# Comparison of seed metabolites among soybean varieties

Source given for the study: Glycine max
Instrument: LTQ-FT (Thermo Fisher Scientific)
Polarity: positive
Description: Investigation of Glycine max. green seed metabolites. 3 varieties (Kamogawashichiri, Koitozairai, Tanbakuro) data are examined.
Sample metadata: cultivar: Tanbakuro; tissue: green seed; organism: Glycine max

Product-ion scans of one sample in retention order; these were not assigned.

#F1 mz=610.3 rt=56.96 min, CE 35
strong (>30%): 397.2 448.3
medium (5-30%): 195.1 236.2 365.3 366.3 368.3 398.3 436.2 449.3 577.3 578.3
weak (<5%): 399.4 592.3

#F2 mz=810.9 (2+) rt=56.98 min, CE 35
strong (>30%): 679.8 680.5 736.4 737.1 1164.6
medium (5-30%): 665.9 666.6 722.4 723.1 727.7 788.2 1065.6 1165.6 1221.6

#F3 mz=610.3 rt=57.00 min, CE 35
strong (>30%): 397.3 448.3
medium (5-30%): 195.1 236.2 365.3 368.2 395.4 398.3 436.2 449.2 577.3 578.4
weak (<5%): 366.2 450.3

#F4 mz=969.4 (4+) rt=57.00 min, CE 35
strong (>30%): 918.7 923.3 938.1 945.6 1139.2 1191.7 1192.6 1201.3 1202.2 1259.4
medium (5-30%): 930.0 944.8 947.2 1250.3

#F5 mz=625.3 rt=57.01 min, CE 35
strong (>30%): 413.3 607.3 608.5
medium (5-30%): 381.3 395.3 411.3 414.4 593.4 594.3
weak (<5%): 195.1 379.4 396.4 605.7 609.4
